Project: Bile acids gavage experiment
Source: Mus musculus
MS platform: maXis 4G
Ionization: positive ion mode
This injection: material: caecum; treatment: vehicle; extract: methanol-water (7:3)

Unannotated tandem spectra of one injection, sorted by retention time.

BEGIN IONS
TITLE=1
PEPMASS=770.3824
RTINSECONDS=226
229.1551 46
325.1909 39
357.2515 56
413.2343 39
613.3113 38
661.3243 93
661.8367 100
766.4468 40
767.4015 42
770.3790 68
END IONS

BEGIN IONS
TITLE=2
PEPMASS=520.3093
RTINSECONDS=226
120.0820 100
143.1179 98
171.1132 100
231.1708 57
259.1645 54
263.1370 58
270.1839 38
329.1924 46
363.2216 64
428.2622 40
END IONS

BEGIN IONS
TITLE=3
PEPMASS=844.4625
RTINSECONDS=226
110.0733 11
175.1196 17
200.1049 11
213.1587 12
215.1344 13
229.1525 10
300.1486 10
359.2054 12
616.2921 10
844.4735 100
END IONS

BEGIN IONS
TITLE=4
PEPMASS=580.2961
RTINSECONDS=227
86.0982 26
120.0829 22
185.1640 61
201.1242 53
203.1393 33
213.1590 100
298.1384 29
312.2277 32
355.1614 31
385.1748 24
END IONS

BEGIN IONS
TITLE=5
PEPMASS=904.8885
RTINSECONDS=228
301.0991 45
430.1397 54
531.1898 58
614.2328 70
685.2624 100
686.2657 36
703.2807 47
816.3550 42
894.3395 62
902.4598 40
END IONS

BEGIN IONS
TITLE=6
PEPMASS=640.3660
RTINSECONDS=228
129.1020 29
185.1635 100
213.1592 49
215.1380 26
263.1363 66
339.2351 27
349.1955 26
377.1886 53
474.2298 25
506.2409 21
END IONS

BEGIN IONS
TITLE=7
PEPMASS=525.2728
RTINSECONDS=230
110.0722 21
120.0817 20
215.1396 26
218.1028 100
229.1551 23
245.1199 20
288.1980 19
331.1837 79
332.1894 21
359.1749 22
END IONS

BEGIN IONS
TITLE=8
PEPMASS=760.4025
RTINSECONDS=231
120.0820 20
332.1564 21
419.1911 28
500.2532 43
518.2629 40
575.2852 19
674.3591 26
757.4211 19
758.4047 39
760.4044 100
END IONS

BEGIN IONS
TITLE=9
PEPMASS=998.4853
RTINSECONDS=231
102.0553 5
213.1169 5
215.1393 8
229.1532 6
263.1379 15
391.2337 5
477.2676 14
554.3047 5
995.5629 4
998.4913 100
END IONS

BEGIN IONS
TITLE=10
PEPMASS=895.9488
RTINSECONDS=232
251.1017 16
380.1440 76
381.1415 14
475.2237 54
476.2286 18
493.2294 65
494.2380 17
649.8417 17
689.3630 24
895.9510 100
END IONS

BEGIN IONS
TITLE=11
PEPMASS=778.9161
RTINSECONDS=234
229.1541 36
298.1389 78
316.1489 44
385.1714 82
403.1797 60
498.2550 100
516.2658 36
585.2836 37
603.3010 56
778.9226 51
END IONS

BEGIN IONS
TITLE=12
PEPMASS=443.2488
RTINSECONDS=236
107.0515 6
137.0602 100
138.0626 7
179.0696 25
206.1183 37
207.1194 5
250.1429 99
251.1442 10
267.1709 39
295.2012 7
END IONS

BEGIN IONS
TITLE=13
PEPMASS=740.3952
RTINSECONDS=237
136.0748 41
175.1201 71
213.1614 36
233.1610 32
261.1619 30
300.1538 80
387.2690 79
463.2187 31
628.3306 29
740.4005 100
END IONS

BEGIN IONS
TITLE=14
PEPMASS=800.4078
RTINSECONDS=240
136.0774 40
175.1060 36
203.1033 100
242.1113 32
260.1225 64
345.2121 67
373.2088 100
374.2135 37
454.2639 36
472.2690 39
END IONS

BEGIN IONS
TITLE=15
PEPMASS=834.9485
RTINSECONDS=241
175.1221 18
401.2821 11
471.2356 9
529.3466 22
542.2841 17
670.3398 17
671.3387 8
741.3814 8
833.4082 24
834.9509 100
END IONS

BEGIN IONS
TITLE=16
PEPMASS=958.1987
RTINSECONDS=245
189.0889 16
217.0803 15
286.1058 16
304.1097 20
357.1807 17
375.1770 18
385.1663 100
386.1772 15
403.1772 28
651.3615 19
END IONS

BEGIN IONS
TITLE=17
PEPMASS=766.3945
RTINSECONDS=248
201.0868 11
228.1325 10
229.1549 8
300.1541 14
357.1760 51
428.2494 34
429.2505 14
456.2420 100
457.2449 24
766.4048 15
END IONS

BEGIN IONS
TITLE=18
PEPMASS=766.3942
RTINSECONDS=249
120.0781 23
201.0858 40
229.1524 36
255.1371 24
300.1484 24
357.1826 77
428.2481 75
456.2435 100
457.2445 35
766.3949 27
END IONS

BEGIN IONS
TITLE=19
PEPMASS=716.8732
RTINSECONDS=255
86.0982 24
143.1188 95
171.1127 75
263.1371 33
276.1649 35
286.1390 100
300.1571 25
328.2253 32
357.1759 52
455.2802 26
END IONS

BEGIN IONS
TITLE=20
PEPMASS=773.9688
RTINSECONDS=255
244.1645 81
297.1562 19
325.1505 58
342.1758 65
357.2527 22
427.2679 21
438.2364 41
455.2617 100
456.2625 26
773.9766 76
END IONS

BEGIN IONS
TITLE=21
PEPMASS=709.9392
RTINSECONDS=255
120.0829 10
214.1185 100
215.1211 14
244.1652 35
265.1577 8
299.2076 29
327.2012 59
328.2068 11
357.2492 9
546.8453 14
END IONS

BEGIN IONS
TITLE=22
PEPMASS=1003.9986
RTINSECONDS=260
173.1259 17
412.2110 19
442.2763 19
480.2773 32
481.2881 28
493.2797 29
511.2902 35
658.3583 16
872.3987 17
1004.0009 100
END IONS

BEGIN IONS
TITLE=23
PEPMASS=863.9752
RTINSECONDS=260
147.1129 12
242.1469 32
355.2346 18
466.2667 15
480.2771 13
483.2896 11
554.3219 10
668.3777 13
861.4495 10
863.9831 100
END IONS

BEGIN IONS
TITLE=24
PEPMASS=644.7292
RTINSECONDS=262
86.0979 33
201.1195 40
212.1038 67
214.1190 31
244.1639 100
245.1622 28
296.1939 40
357.2531 28
385.2488 29
546.8428 46
END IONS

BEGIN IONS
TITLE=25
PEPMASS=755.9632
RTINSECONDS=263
86.0970 18
120.0807 29
147.0740 15
173.1302 19
227.1731 22
228.1319 17
229.1143 20
328.1855 16
487.3295 18
755.9629 100
END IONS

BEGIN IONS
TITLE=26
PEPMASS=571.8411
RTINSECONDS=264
175.1169 17
199.1799 100
227.1744 28
229.1225 23
263.1378 18
311.1609 12
312.1902 18
342.2021 44
569.2877 15
570.2055 18
END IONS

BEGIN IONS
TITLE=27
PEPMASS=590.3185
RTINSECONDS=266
120.0828 17
206.1175 62
207.1188 22
220.1319 15
277.1901 52
343.1625 100
344.1678 63
424.2531 37
442.2655 32
469.2518 15
END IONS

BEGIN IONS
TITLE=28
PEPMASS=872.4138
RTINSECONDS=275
203.0823 30
260.1033 53
304.1539 17
345.1926 56
373.1879 93
374.1863 17
451.2302 49
504.2312 40
793.3861 23
872.4133 100
END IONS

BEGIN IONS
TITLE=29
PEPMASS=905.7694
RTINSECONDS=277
120.0806 11
228.1333 100
229.1329 22
299.1689 69
300.1712 18
356.1906 14
378.7080 15
381.3083 13
471.2214 15
756.4221 16
END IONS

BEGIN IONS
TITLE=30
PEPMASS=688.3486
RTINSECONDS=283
159.0917 100
201.1230 58
202.1264 21
229.1183 27
263.1327 10
302.1146 14
415.1954 18
503.2802 28
530.2232 19
616.3660 22
END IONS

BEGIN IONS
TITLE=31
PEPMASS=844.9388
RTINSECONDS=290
185.1628 14
201.1226 32
219.1335 100
229.1167 27
263.1382 36
347.1914 67
460.2768 14
688.3743 52
689.3703 23
844.9473 21
END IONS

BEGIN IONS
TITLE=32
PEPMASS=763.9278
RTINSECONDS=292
201.1231 18
229.1214 24
300.1532 100
355.2425 51
413.2385 73
472.2796 20
526.3232 60
527.3260 23
587.3035 35
639.4047 41
END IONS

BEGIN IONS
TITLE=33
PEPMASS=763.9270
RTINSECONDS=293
229.1178 20
298.2154 23
300.1553 70
353.2262 30
355.2443 35
413.2367 100
472.2744 31
526.3219 58
587.2989 28
639.4083 32
END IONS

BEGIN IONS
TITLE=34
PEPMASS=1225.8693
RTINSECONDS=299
355.2610 9
373.2712 33
374.2742 8
391.2820 24
392.2848 7
409.2923 14
817.5797 100
818.5831 52
819.5863 15
END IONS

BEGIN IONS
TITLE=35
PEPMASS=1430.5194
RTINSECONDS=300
373.2720 14
391.2805 10
409.2908 5
817.5811 100
818.5887 54
819.5908 17
820.5851 4
1225.8679 8
END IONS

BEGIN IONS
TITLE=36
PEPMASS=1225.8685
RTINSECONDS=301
355.2610 37
356.2635 10
373.2707 100
374.2748 25
391.2823 47
392.2841 12
409.2906 13
817.5803 24
818.5843 10
END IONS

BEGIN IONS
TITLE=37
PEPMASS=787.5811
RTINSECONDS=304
361.2836 40
362.2867 10
379.2934 100
380.2978 24
381.2979 6
END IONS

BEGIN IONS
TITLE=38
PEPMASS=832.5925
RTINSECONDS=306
353.2451 100
354.2514 26
355.2624 14
371.2550 49
373.2732 26
389.2649 96
390.2702 34
407.2773 40
424.3022 42
429.2617 66
END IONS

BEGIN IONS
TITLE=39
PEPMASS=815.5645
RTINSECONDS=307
353.2455 100
354.2494 19
355.2605 23
371.2550 54
372.2617 21
373.2722 23
389.2657 82
390.2689 22
407.2769 48
408.2805 23
END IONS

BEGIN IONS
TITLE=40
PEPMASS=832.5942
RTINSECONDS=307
353.2457 32
371.2540 30
372.2582 10
389.2662 56
390.2671 10
407.2771 76
408.2799 22
424.3030 15
429.2596 100
430.2637 17
END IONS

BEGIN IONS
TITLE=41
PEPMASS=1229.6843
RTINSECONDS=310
373.2710 18
374.2762 5
391.2818 41
392.2853 13
817.5801 100
818.5825 70
819.5874 25
820.5917 6
END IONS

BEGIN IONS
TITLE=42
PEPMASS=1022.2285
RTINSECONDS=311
355.2602 10
373.2715 50
374.2746 13
391.2818 100
392.2854 28
393.2883 4
817.5795 67
818.5833 35
819.5876 11
END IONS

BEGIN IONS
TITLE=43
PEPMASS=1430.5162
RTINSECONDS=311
391.2818 11
817.5803 100
818.5840 52
819.5883 14
END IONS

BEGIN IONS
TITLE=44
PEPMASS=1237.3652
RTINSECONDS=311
373.2715 22
391.2825 65
392.2796 19
426.3197 84
431.2722 31
817.5836 100
818.5887 46
819.5844 21
839.5634 65
840.5621 39
END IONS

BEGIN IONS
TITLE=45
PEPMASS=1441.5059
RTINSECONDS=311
391.2854 12
426.3162 28
427.3232 9
817.5825 100
818.5826 51
819.5853 19
835.6182 10
839.5682 40
840.5693 24
841.5702 9
END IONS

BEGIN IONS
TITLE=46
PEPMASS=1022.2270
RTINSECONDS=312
355.2639 7
373.2712 51
374.2732 12
391.2813 100
392.2871 26
615.3168 13
616.3120 6
817.5823 51
818.5861 20
819.5873 11
END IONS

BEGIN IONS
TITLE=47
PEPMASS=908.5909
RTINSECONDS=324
208.0605 17
373.2723 10
464.2789 100
465.2849 42
466.2905 11
482.2930 27
498.3422 12
500.3025 57
501.3073 18
503.3347 9
END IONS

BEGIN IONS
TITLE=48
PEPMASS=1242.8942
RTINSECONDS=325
373.2709 14
426.3196 100
427.3219 29
817.5814 96
818.5853 48
819.5857 12
834.6077 53
835.6122 26
836.6168 8
839.5649 11
END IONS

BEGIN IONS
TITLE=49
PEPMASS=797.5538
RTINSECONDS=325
353.2468 8
354.2513 5
355.2611 100
356.2643 43
371.2552 8
373.2722 66
374.2735 20
389.2668 13
391.2820 6
END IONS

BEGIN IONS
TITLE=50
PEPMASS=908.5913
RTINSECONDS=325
215.1384 14
373.2678 17
464.2811 100
465.2809 27
466.2821 14
482.2859 18
497.3253 16
498.3332 17
500.3009 16
501.3154 19
END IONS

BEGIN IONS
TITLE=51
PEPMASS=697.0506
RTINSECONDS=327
86.0981 23
242.1510 41
243.1323 34
355.2585 15
484.2765 18
488.2574 100
489.2524 18
559.2935 41
560.2913 17
672.3735 23
END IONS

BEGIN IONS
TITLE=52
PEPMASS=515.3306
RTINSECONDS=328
184.0725 6
195.0950 20
198.1109 7
275.1995 7
299.1349 7
393.1255 19
449.2524 8
464.2832 9
465.2862 7
515.3294 100
END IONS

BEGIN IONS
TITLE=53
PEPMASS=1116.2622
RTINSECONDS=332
185.1291 6
187.1077 100
215.1325 6
231.1604 6
316.1496 80
317.1490 14
318.1640 8
407.2707 7
411.1757 6
429.2214 7
END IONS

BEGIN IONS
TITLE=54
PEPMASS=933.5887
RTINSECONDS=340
208.0606 6
313.1499 24
315.1671 6
325.1540 15
615.3164 13
617.2748 7
617.3304 100
618.3323 31
619.3456 17
620.3454 7
END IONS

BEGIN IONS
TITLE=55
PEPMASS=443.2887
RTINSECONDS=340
85.0302 17
138.0925 8
149.0959 10
150.1005 13
173.1004 9
173.1303 7
189.1331 10
203.0685 8
226.1007 7
443.2838 100
END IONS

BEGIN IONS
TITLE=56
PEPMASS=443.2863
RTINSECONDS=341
109.1048 12
128.0692 15
145.1059 9
149.0986 9
153.0756 9
159.1156 8
172.1136 7
195.1174 7
369.2956 10
443.2881 100
END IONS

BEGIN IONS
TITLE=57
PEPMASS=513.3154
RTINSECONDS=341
123.0548 10
225.1065 11
294.2473 9
300.0818 10
378.7318 9
427.2462 17
428.2648 9
511.2966 23
511.3322 12
513.3180 100
END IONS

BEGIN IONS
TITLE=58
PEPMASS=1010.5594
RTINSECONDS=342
615.3105 7
616.3198 7
617.3314 100
618.3318 58
619.3432 21
620.3362 14
END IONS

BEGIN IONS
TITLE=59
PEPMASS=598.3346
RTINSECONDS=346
146.0604 12
159.1178 8
161.1346 8
162.0548 90
180.1004 100
181.1069 10
190.0494 42
208.0595 60
303.1714 8
355.2638 14
END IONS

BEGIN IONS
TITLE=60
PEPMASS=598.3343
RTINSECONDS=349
162.0546 100
163.0572 6
180.1017 10
190.0488 53
208.0586 61
239.1782 5
337.2480 7
END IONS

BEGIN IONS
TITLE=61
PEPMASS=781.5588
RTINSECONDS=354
309.2565 43
310.2577 7
337.2534 11
338.2568 6
355.2614 59
356.2617 16
373.2716 100
374.2764 24
391.2821 45
392.2830 12
END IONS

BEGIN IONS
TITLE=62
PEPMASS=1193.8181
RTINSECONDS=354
413.2636 100
414.2672 30
803.5421 42
804.5460 22
805.5486 9
END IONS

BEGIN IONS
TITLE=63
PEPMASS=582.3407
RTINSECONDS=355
146.0598 100
147.0632 15
174.0547 54
175.0575 7
192.0645 81
193.0700 8
355.2647 6
END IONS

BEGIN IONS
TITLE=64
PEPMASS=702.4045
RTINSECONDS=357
86.0976 9
193.1190 5
229.1532 14
287.1695 12
333.1775 100
334.1777 44
402.2296 6
446.2657 9
474.2596 14
587.3520 6
END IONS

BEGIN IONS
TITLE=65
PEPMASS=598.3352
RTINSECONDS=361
162.0554 100
163.0588 11
190.0492 66
191.0509 11
199.1411 4
208.0593 78
209.0643 13
299.2628 4
355.2613 41
356.2654 10
END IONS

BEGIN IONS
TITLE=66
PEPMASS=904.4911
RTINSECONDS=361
104.1070 13
431.2151 18
437.1917 12
438.1950 6
490.2907 100
491.2943 26
492.2996 8
END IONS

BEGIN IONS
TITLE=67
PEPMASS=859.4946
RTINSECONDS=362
437.1914 100
438.1969 27
439.2018 5
445.3018 7
468.3072 18
469.3173 4
END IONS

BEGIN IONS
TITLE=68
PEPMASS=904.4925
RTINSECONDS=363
104.1078 14
244.1405 4
415.2130 5
431.2134 14
437.1891 40
438.1906 13
490.2876 100
491.2932 18
492.2960 11
END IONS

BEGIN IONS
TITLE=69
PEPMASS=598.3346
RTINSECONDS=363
146.0601 11
162.0544 100
163.0589 14
190.0485 54
192.0629 11
208.0592 83
209.0662 7
299.2543 7
355.2613 41
356.2649 12
END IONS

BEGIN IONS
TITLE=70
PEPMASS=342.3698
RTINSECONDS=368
107.0835 4
163.0374 5
181.0502 7
184.2040 35
185.2063 6
186.2199 49
187.2209 9
198.9167 5
202.2180 33
342.3668 100
END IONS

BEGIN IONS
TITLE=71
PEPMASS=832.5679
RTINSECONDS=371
216.0629 6
299.2563 74
300.2596 15
379.2217 9
422.2643 33
423.2691 6
440.2747 100
441.2785 24
442.2834 5
516.3059 5
END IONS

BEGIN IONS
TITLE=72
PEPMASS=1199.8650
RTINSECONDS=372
415.2794 90
416.2830 22
433.2907 15
434.2918 4
807.5723 100
808.5754 53
809.5798 14
END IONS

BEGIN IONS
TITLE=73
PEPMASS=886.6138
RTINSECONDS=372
104.1080 5
184.0721 11
494.3215 100
495.3245 24
496.3270 4
END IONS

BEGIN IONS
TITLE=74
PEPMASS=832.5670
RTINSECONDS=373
299.2556 62
300.2588 10
379.2228 8
422.2647 27
423.2682 6
440.2747 100
441.2785 23
442.2828 5
END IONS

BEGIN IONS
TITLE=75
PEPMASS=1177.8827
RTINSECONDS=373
357.2764 100
358.2795 25
375.2868 47
376.2906 13
393.2976 6
767.5791 11
768.5826 6
785.5907 96
786.5940 52
787.5956 13
END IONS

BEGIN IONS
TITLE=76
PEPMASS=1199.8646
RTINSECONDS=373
415.2792 100
416.2829 27
433.2898 16
434.2939 5
807.5730 90
808.5771 47
809.5790 12
END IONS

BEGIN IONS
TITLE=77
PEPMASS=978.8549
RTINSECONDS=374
175.1189 24
246.1552 28
317.1923 19
356.1910 22
431.2330 28
488.2551 100
489.2578 34
559.2888 30
586.3344 18
672.3796 21
END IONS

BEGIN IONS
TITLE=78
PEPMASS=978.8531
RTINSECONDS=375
175.1189 27
246.1532 26
317.1927 25
356.1925 23
431.2328 31
488.2549 100
489.2551 22
516.2990 17
559.2923 43
586.3345 20
END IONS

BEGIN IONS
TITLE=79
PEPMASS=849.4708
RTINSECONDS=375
229.1550 20
285.2421 18
287.1758 23
315.1664 45
412.2271 18
428.2479 19
457.3336 22
462.2558 26
480.2481 100
481.2518 34
END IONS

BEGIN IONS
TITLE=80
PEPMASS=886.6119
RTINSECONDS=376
104.1076 10
184.0732 16
494.3212 100
495.3225 30
496.3253 7
END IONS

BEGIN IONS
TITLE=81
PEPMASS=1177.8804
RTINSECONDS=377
357.2772 100
358.2814 23
373.2680 20
375.2869 54
376.2926 17
494.3232 10
783.5809 16
784.5759 27
785.5853 46
786.5912 25
END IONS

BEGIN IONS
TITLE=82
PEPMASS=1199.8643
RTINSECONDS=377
413.2642 100
414.2676 33
415.2811 48
416.2852 9
433.2814 9
494.3237 6
805.5618 14
806.5510 7
807.5752 26
808.5734 16
END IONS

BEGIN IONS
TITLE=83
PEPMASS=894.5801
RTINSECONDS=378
104.1068 15
361.2744 6
445.2300 11
502.3264 4
504.3046 100
505.3062 24
END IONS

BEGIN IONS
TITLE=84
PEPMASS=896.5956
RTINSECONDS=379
104.1065 10
445.2319 16
504.3044 100
505.3119 26
END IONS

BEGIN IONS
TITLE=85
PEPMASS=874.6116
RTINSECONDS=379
104.1065 18
184.0737 19
413.2594 7
478.2885 11
480.3495 6
482.3213 100
483.3293 35
484.2623 10
504.3086 31
505.3047 8
END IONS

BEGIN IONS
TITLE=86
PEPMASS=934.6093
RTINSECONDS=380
184.0481 8
184.0740 41
482.3182 10
483.2516 22
504.2981 10
507.2507 8
542.3210 100
543.3207 24
544.3332 46
566.3202 19
END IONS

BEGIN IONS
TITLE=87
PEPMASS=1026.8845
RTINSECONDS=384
246.1528 18
317.1870 19
431.2300 16
488.2488 28
520.3346 86
521.3374 28
542.3208 100
543.3203 32
544.3312 15
559.2914 20
END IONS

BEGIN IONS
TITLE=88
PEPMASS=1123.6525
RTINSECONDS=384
104.1076 11
520.3365 16
542.3198 100
543.3260 31
544.3340 15
END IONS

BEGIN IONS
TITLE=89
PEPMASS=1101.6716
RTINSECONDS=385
104.1063 10
184.0702 5
520.3373 100
521.3394 31
522.3499 8
542.3197 25
543.3115 7
END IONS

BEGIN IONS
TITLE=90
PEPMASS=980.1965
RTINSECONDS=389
246.1537 22
356.1909 37
431.2304 20
488.2554 70
489.2556 17
496.3379 40
518.3188 100
519.3217 21
520.3351 32
559.2892 25
END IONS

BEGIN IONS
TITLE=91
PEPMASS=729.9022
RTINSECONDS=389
136.0753 47
243.1381 27
246.1568 28
356.1923 38
488.2553 100
489.2595 41
559.2898 68
561.2815 16
672.3693 21
715.3854 16
END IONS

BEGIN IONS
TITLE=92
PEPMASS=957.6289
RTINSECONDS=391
184.0727 87
185.0753 6
496.3375 100
497.3398 30
498.3521 4
518.3207 7
END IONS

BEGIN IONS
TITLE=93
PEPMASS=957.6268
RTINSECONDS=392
184.0733 97
185.0765 7
462.2965 6
478.3346 4
496.3383 100
497.3390 35
498.3454 5
518.3217 18
519.3248 5
END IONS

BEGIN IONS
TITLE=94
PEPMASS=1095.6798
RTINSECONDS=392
184.0700 25
313.2733 14
454.2854 11
496.3387 100
497.3408 25
518.3260 18
558.3187 12
606.3372 14
642.3628 40
643.3641 12
END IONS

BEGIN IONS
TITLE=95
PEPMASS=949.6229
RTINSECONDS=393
184.0723 67
185.0754 8
454.2920 8
476.2677 6
496.3370 100
497.3388 21
498.2567 10
498.3448 4
518.3212 14
END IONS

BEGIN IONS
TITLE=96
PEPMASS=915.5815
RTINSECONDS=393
313.2731 72
436.2748 19
444.2918 8
454.2882 100
455.2982 23
456.2993 11
462.2953 54
463.2996 11
476.2726 14
518.3148 17
END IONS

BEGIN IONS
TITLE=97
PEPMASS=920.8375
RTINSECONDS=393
313.2674 6
403.1884 7
454.2906 100
455.2944 17
456.2989 7
462.2970 12
463.2984 11
476.2774 13
477.2734 5
518.3170 13
END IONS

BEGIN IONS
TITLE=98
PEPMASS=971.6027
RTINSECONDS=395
104.1078 12
459.2476 5
496.3413 29
497.3406 8
518.3192 100
519.3217 23
520.3243 9
END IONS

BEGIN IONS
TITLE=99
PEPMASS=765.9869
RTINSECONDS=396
104.1076 32
459.2505 9
496.3384 7
518.3182 100
519.3243 24
520.3270 6
END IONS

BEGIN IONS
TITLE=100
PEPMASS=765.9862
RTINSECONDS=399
104.1069 18
184.0728 5
459.2482 9
496.3347 18
497.3445 5
518.3222 100
519.3260 29
520.3219 4
END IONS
